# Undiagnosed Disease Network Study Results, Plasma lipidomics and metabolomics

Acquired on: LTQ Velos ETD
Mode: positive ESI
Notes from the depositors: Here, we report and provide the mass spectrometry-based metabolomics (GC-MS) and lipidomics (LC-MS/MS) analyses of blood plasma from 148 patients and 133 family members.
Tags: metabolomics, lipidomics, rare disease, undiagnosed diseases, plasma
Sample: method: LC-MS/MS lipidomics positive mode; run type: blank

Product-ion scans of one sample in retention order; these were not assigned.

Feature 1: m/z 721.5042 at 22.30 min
Abundant:
636.311, 661.515, 685.487, 703.677
Less abundant:
591.484, 617.687, 633.445, 647.602, 657.882, 660.685, 663.706, 694.606, 702.534, 704.518

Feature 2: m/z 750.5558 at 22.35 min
Abundant:
663.252, 665.287, 690.701, 715.530, 731.742, 732.779, 733.616
Less abundant:
687.488, 689.780, 692.025, 692.748, 704.889, 714.355, 723.753

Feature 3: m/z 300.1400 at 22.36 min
Abundant:
282.202, 283.076
Less abundant:
108.969, 114.003, 168.009, 182.106, 206.903, 239.950, 240.924, 263.893, 265.091
Low abundance:
112.990, 127.077, 244.294

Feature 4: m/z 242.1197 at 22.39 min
Abundant:
182.094, 224.160, 225.142
Less abundant:
183.073, 184.151, 196.001, 200.087, 214.166
Low abundance:
165.109, 169.019, 197.077, 199.138, 207.129, 242.123

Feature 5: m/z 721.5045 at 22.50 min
Abundant:
633.528, 661.311, 685.332, 694.667, 702.570, 703.547, 704.523
Less abundant:
589.266, 591.352, 636.378, 647.575, 662.612, 663.403, 675.741

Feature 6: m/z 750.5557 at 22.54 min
Abundant:
663.339, 665.176, 687.608, 690.460, 692.393, 731.577, 732.497, 733.528
Less abundant:
607.375, 672.232, 689.525, 714.404, 715.630, 723.612

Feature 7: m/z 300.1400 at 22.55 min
Abundant:
282.185, 283.208
Less abundant:
150.148, 159.178, 229.207, 240.238, 280.184
Low abundance:
108.058, 158.105, 186.137, 209.223, 245.267, 273.143, 284.014

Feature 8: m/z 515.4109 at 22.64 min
Abundant:
329.157
Less abundant:
142.927, 347.152
Low abundance:
114.903, 160.969, 497.308, 515.404

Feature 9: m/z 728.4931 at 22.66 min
Abundant:
669.563, 699.447, 709.727, 710.545, 711.508
Less abundant:
643.128, 668.320, 670.644, 698.531

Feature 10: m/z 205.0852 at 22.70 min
Abundant:
148.965
Less abundant:
103.976, 187.099
Low abundance:
105.059, 107.065, 109.125, 121.042, 123.138, 135.062, 145.011, 147.085, 163.071, 163.951, 177.008

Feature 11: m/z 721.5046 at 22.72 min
Abundant:
137.056, 161.009, 195.783, 269.138, 275.317, 335.024, 357.147, 497.119, 533.493, 549.309, 686.730, 693.689, 703.405, 712.861

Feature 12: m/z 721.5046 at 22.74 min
Abundant:
591.322, 636.240, 661.360, 685.510, 686.750, 694.690, 703.561
Less abundant:
633.368, 643.791, 647.248, 663.454, 675.455, 702.601, 704.572

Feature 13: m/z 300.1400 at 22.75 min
Abundant:
126.168, 241.249, 283.259
Less abundant:
136.887, 163.067, 210.796, 240.156, 255.314, 265.273, 272.026, 282.196
Low abundance:
128.068, 168.860, 181.999

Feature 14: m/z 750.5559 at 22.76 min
Abundant:
663.391, 665.192, 687.356, 690.647, 692.422, 715.725, 732.616, 733.608
Less abundant:
479.307, 689.732, 703.789, 714.638, 723.588, 731.575

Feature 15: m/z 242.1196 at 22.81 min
Abundant:
181.937, 200.110, 224.125, 225.242
Less abundant:
139.987, 183.130, 184.121, 196.088, 206.086, 223.190
Low abundance:
128.028, 138.084, 168.126, 169.999

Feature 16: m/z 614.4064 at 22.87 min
Abundant:
596.410, 597.329
Less abundant:
415.206, 529.177, 579.309, 595.663
Low abundance:
530.114, 555.334, 556.263, 572.373, 584.270

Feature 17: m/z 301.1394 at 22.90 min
Abundant:
197.092, 240.196, 241.168, 245.164, 283.088, 284.314
Less abundant:
98.886, 123.105, 155.112, 201.100, 217.115, 259.197
Low abundance:
97.016, 269.269

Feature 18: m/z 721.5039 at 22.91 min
Abundant:
164.909, 213.883, 223.281, 255.121, 331.216, 357.147, 371.162, 404.021, 415.657, 601.165, 605.375, 661.429, 667.472, 688.439

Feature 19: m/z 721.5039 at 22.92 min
Abundant:
703.544, 721.502
Less abundant:
661.401, 704.587
Low abundance:
465.315, 591.443, 633.353, 635.780, 636.399, 663.434, 685.651, 686.716, 694.648, 702.412

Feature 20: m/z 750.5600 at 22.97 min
Abundant:
732.669, 750.569
Less abundant:
663.580, 665.236, 690.569, 692.339, 714.500, 715.639, 731.614, 733.619
Low abundance:
687.463, 697.390, 723.696, 741.578

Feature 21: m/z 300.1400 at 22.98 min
Abundant:
171.189, 282.241, 283.170
Less abundant:
97.137, 189.042, 198.983, 209.138, 212.104, 226.032, 232.184, 244.108, 254.235, 259.246, 265.288

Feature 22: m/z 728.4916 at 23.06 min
Abundant:
699.437, 709.664, 710.557, 711.465
Less abundant:
669.675, 670.553, 698.537

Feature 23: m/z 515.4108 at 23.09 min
Abundant:
329.155
Less abundant:
142.923, 347.156
Low abundance:
115.034, 160.969, 497.343, 515.417

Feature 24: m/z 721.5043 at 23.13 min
Abundant:
95.085, 120.058, 123.042, 274.935, 303.937, 356.104, 371.161, 372.164, 373.143, 392.831, 539.578, 605.383, 643.437, 705.304

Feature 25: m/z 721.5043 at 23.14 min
Abundant:
661.373, 702.645, 703.620, 704.613
Less abundant:
387.298, 591.302, 605.447, 633.367, 636.301, 647.199, 663.444, 675.422, 685.658, 686.693

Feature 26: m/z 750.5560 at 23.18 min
Abundant:
663.387, 664.994, 687.349, 690.428, 692.382, 715.421, 731.649, 732.503, 733.464
Less abundant:
436.247, 451.317, 620.244, 689.767, 704.651

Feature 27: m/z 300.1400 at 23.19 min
Abundant:
282.260, 283.214
Less abundant:
240.155, 241.224, 254.209
Low abundance:
106.026, 114.101, 193.900, 195.222, 207.852, 222.141, 258.114, 259.097, 273.092

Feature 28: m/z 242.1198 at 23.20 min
Abundant:
182.108, 223.999, 225.020
Less abundant:
169.136, 183.024, 184.221, 196.020, 200.003, 206.255
Low abundance:
80.973, 142.148, 167.004, 199.180, 205.164

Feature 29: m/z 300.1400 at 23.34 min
Abundant:
282.169, 283.199
Less abundant:
100.000, 103.009, 167.914, 168.982, 226.220, 235.972, 245.252, 254.264
Low abundance:
99.112, 227.140, 239.180, 259.118

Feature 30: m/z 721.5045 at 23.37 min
Abundant:
109.100, 116.032, 123.042, 125.132, 137.056, 181.083, 290.184, 343.136, 357.146, 371.163, 372.165, 385.178, 480.524, 583.053

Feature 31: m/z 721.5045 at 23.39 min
Abundant:
636.150, 661.309, 663.289, 685.502, 702.549, 703.501, 704.494
Less abundant:
531.293, 591.148, 595.313, 605.243, 647.301, 686.594, 694.566

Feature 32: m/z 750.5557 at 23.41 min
Abundant:
750.553
Less abundant:
663.510, 665.202, 687.462, 690.461, 692.342, 715.571, 731.615, 732.512, 733.500
Low abundance:
626.577, 669.541, 689.516, 714.036

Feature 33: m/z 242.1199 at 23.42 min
Abundant:
182.025, 224.064, 225.177
Less abundant:
169.113, 183.055, 184.030, 196.152, 199.896, 200.994, 223.214
Low abundance:
98.042, 164.165, 206.990, 214.080

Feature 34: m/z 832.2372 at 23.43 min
Abundant:
149.045, 221.084, 281.051, 299.061, 355.069
Less abundant:
225.043, 239.095, 266.999, 285.009, 341.017, 359.028, 400.984, 415.036
Low abundance:
147.065

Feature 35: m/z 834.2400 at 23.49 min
Abundant:
221.084, 281.051, 299.061, 355.069, 356.069, 357.067
Less abundant:
149.045, 222.084, 225.043, 282.051, 283.049, 341.016, 415.035, 417.033

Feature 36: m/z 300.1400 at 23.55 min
Abundant:
282.148, 283.124, 300.136
Less abundant:
212.114, 239.992, 241.140, 254.311, 258.142, 264.032
Low abundance:
109.087, 122.973, 135.036, 138.947, 265.198

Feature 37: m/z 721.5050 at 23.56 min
Abundant:
122.902, 123.041, 197.079, 243.094, 248.879, 294.330, 301.967, 309.665, 357.150, 371.163, 487.035, 605.380, 615.633, 679.794

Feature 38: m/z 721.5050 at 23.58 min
Abundant:
636.424, 661.522, 663.483, 685.626, 702.697, 703.624, 704.550
Less abundant:
535.194, 591.393, 633.531, 660.815, 665.352, 675.655, 686.696

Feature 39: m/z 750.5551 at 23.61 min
Abundant:
663.575, 665.498, 690.598, 692.579, 731.695, 732.602, 733.632
Less abundant:
664.667, 669.570, 687.501, 704.790, 714.599, 715.641, 741.477

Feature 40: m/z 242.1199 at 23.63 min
Abundant:
182.050, 224.120, 225.141
Less abundant:
169.071, 183.085, 200.053, 223.109
Low abundance:
97.991, 152.076, 164.154, 165.064, 184.106, 197.171, 206.208

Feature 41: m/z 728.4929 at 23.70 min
Abundant:
728.483
Low abundance:
669.707, 698.417, 699.489, 709.605, 710.511, 711.436

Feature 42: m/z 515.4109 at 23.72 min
Abundant:
329.197
Less abundant:
142.939, 347.197
Low abundance:
114.946, 160.966, 329.888, 497.293, 498.451, 506.565

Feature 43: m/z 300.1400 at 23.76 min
Abundant:
282.168, 283.249
Less abundant:
137.146
Low abundance:
121.085, 125.140, 212.102, 240.250, 241.228, 245.903, 257.194, 257.960, 265.012, 270.113, 272.222

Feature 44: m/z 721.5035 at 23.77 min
Abundant:
114.902, 123.042, 181.085, 197.080, 230.185, 280.988, 347.915, 371.160, 372.161, 467.776, 472.742, 667.484

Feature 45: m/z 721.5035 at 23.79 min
Abundant:
721.494
Less abundant:
661.477, 702.729, 703.660, 704.599
Low abundance:
489.489, 595.341, 636.389, 643.622, 660.379, 663.484, 675.486, 685.623, 686.618

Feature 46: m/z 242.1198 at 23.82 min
Abundant:
169.066, 182.230, 200.177, 224.229, 225.226
Less abundant:
98.115, 153.168, 183.148
Low abundance:
112.117, 122.096, 123.002, 127.995, 165.931, 213.141

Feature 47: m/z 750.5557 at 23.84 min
Abundant:
690.458, 692.478, 715.563, 732.532, 733.578
Less abundant:
539.489, 663.460, 665.280, 687.506, 688.396, 689.538, 691.808, 714.613, 731.683

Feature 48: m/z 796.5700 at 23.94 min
Abundant:
747.578, 763.469, 778.781
Less abundant:
777.671, 779.594

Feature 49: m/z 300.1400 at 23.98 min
Abundant:
240.115, 263.980, 282.320, 283.196
Less abundant:
96.000, 169.137, 195.991, 208.990, 219.024, 255.136, 271.851
Low abundance:
97.946, 205.076, 254.011

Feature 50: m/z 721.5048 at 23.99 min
Abundant:
123.042, 179.992, 181.082, 211.095, 240.212, 257.915, 298.285, 351.090, 357.147, 371.161, 510.169, 549.308, 605.369, 661.432

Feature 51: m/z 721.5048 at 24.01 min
Abundant:
661.479, 685.574, 703.457
Less abundant:
591.470, 595.054, 636.187, 637.046, 663.393, 675.319, 702.540, 704.575
Low abundance:
643.527, 645.442, 686.561

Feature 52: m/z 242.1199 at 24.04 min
Abundant:
182.106, 224.223
Less abundant:
143.146, 168.062, 169.083, 183.069, 196.076, 200.220, 206.155, 225.129
Low abundance:
84.051, 169.971, 179.017, 197.106

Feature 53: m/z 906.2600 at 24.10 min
Abundant:
221.084, 281.051, 341.017, 355.069, 359.028, 429.088
Less abundant:
149.045, 225.043, 239.095, 299.061, 400.982, 415.036
Low abundance:
207.032, 285.010

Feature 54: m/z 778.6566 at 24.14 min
Abundant:
743.489
Less abundant:
760.715, 761.567
Low abundance:
646.541, 693.335, 718.643, 731.615, 744.158, 762.321, 763.457

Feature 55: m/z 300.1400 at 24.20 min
Abundant:
182.237, 241.061, 283.246
Less abundant:
95.060, 112.036, 114.077, 119.061, 168.167, 198.147, 237.224, 240.161, 254.186
Low abundance:
139.164, 194.205

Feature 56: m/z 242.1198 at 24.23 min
Abundant:
182.040, 224.093, 225.123
Less abundant:
168.058, 169.026, 182.945, 184.052, 196.021, 196.991, 200.101
Low abundance:
123.068, 130.162, 170.124, 172.138

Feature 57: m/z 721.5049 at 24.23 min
Abundant:
123.042, 157.000, 163.993, 181.083, 195.098, 195.909, 341.912, 357.148, 371.162, 527.543, 539.690, 573.029, 605.370, 651.097

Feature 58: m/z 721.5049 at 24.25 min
Abundant:
636.259, 661.560, 702.753, 703.560, 704.512
Less abundant:
591.311, 647.556, 660.795, 663.486, 675.375, 685.005, 685.764, 686.626, 711.999

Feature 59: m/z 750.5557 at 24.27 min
Abundant:
732.583, 750.559
Less abundant:
663.433, 665.233, 687.364, 690.377, 692.493, 715.383, 731.930
Low abundance:
676.606, 693.312, 711.559, 713.852, 733.544

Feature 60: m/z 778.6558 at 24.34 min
Abundant:
743.570
Less abundant:
760.556, 761.519
Low abundance:
646.421, 693.289, 713.509, 731.477, 742.509, 762.217, 762.956

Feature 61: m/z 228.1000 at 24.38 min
Abundant:
168.064, 170.086, 182.204, 192.092, 210.065, 211.171
Less abundant:
100.032, 156.055, 169.139, 186.199, 187.034
Low abundance:
115.011, 155.065, 183.187

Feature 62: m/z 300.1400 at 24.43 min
Abundant:
282.267, 283.100
Less abundant:
126.049, 200.201, 210.167, 254.189, 255.217, 283.717
Low abundance:
114.026, 188.112, 209.195, 239.035, 243.218, 265.105

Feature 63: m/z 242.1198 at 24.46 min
Abundant:
182.043, 224.157, 225.111
Less abundant:
183.056, 196.215, 200.094, 223.273
Low abundance:
123.074, 144.086, 157.159, 180.800, 185.226, 206.109, 214.189

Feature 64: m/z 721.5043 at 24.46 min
Abundant:
99.044, 109.101, 123.042, 137.057, 181.084, 197.078, 211.093, 255.118, 357.144, 371.161, 372.167, 549.310, 661.439, 667.480

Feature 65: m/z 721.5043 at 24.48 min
Abundant:
636.242, 661.517, 702.609, 703.616, 704.515
Less abundant:
531.157, 591.236, 594.460, 595.364, 633.210, 647.426, 663.468, 685.538, 686.763

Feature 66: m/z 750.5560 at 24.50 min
Abundant:
663.218, 687.380, 690.546, 692.558, 714.426, 715.523, 731.802, 732.568, 733.550
Less abundant:
664.480, 665.388, 674.403, 676.266, 723.570

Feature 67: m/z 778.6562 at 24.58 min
Abundant:
743.566
Less abundant:
760.612, 761.550
Low abundance:
718.404, 731.470, 742.209, 762.346, 763.339

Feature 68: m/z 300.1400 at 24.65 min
Abundant:
282.173, 283.132
Less abundant:
124.083, 225.086, 240.803, 258.853, 265.221
Low abundance:
113.851, 140.915, 185.006, 187.165, 224.127, 242.012, 264.093

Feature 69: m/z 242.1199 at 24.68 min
Abundant:
182.005, 182.923, 224.242, 225.057
Less abundant:
152.932, 168.951, 196.204, 197.243, 199.173, 200.068
Low abundance:
80.978, 123.891, 158.967, 215.109

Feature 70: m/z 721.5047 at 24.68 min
Abundant:
109.101, 123.041, 137.057, 181.084, 209.062, 211.095, 357.149, 371.160, 372.168, 469.185, 549.313, 594.379, 605.372, 661.431

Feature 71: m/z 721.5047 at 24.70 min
Abundant:
661.514, 703.601, 721.513
Less abundant:
704.639
Low abundance:
531.410, 589.148, 594.417, 595.383, 636.371, 647.526, 660.669, 663.373, 685.588, 702.560

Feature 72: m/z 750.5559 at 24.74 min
Abundant:
663.489, 665.433, 689.866, 690.531, 692.377, 715.053, 715.674, 732.506, 733.587
Less abundant:
620.263, 687.298, 691.415, 708.013, 731.635

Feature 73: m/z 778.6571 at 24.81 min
Abundant:
743.472
Less abundant:
760.483, 761.471
Low abundance:
731.433, 742.051, 762.372, 763.208, 763.889

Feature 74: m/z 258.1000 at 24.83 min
Abundant:
240.255, 241.243
Less abundant:
175.181, 198.028, 198.850, 213.178
Low abundance:
80.985, 128.155, 151.133, 169.819, 181.180, 200.037, 210.083, 216.122

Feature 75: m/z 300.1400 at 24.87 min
Abundant:
240.208, 283.174
Less abundant:
154.993, 167.140, 168.016, 186.800, 236.163, 239.264, 241.258, 254.210, 258.007, 280.208, 281.995
Low abundance:
264.326

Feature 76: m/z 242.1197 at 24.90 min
Abundant:
181.949, 224.209, 225.127
Less abundant:
169.172, 182.971, 200.062
Low abundance:
128.105, 139.918, 155.165, 156.033, 170.062, 184.037, 185.033, 198.186

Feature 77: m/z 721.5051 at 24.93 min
Abundant:
721.507
Less abundant:
595.365, 636.462, 661.578, 685.611, 703.613, 704.559
Low abundance:
591.461, 594.481, 647.395, 660.687, 663.529, 686.691, 702.732

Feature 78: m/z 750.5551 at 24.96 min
Abundant:
663.413, 665.198, 690.595, 692.406, 714.940, 715.728, 731.617, 732.617, 733.637
Less abundant:
438.125, 666.020, 687.621, 689.859, 723.755

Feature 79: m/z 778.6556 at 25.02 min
Abundant:
743.514
Less abundant:
760.781, 761.566
Low abundance:
731.557, 742.082, 759.937, 762.280, 762.963

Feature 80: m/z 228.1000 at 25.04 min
Abundant:
167.858, 168.929, 170.123, 182.093, 186.095, 186.931, 192.150, 193.132, 200.072, 210.121, 211.192
Less abundant:
123.077, 124.047, 152.151

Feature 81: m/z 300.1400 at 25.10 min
Abundant:
239.991, 283.233
Less abundant:
214.118, 239.118, 245.074, 265.163, 267.287
Low abundance:
146.951, 168.052, 171.860, 221.168, 223.002, 225.187, 254.191

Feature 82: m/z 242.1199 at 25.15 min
Abundant:
182.100, 183.034, 224.227
Less abundant:
116.025, 126.069, 169.121, 207.159, 225.204
Low abundance:
98.113, 121.050, 123.165, 189.055, 196.113, 206.200

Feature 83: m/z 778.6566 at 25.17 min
Abundant:
743.496
Less abundant:
760.622, 761.551
Low abundance:
731.493, 762.634, 763.398

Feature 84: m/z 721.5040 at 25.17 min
Abundant:
95.086, 123.042, 181.084, 211.092, 255.119, 308.294, 309.297, 371.162, 372.163, 386.187, 397.270, 469.196, 595.336, 605.379

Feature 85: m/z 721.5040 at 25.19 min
Abundant:
595.362, 661.490, 702.686, 703.589, 704.643
Less abundant:
397.213, 454.444, 591.295, 636.460, 643.586, 660.815, 663.382, 685.288, 686.446

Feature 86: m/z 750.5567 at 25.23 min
Abundant:
663.284, 690.585, 715.533, 731.791, 732.697, 733.590
Less abundant:
607.414, 665.263, 687.583, 691.452, 692.393, 693.137, 720.500, 721.503

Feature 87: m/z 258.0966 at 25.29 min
Abundant:
240.077, 241.077
Less abundant:
198.156, 213.122, 222.151
Low abundance:
98.109, 158.042, 184.124, 200.223, 211.997, 214.274, 216.123, 230.190, 241.960

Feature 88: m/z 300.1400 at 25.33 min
Abundant:
254.256, 282.148
Less abundant:
162.096, 168.006, 185.943, 243.216, 268.234, 272.199, 283.183
Low abundance:
114.036, 137.099, 226.825, 240.006, 258.251

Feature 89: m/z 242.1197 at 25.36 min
Abundant:
182.010, 183.144, 224.167
Less abundant:
114.964, 164.145, 169.091, 181.222, 199.108, 200.118, 206.184, 225.164
Low abundance:
137.094, 173.204, 184.120

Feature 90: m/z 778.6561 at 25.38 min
Abundant:
221.047, 237.043, 239.058, 253.037
Less abundant:
106.065, 123.040, 126.068, 209.011, 247.114, 255.053, 271.046, 274.209, 592.812, 622.772

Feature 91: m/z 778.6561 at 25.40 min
Abundant:
743.574
Less abundant:
760.805, 761.632
Low abundance:
646.549, 731.552, 760.002, 762.835
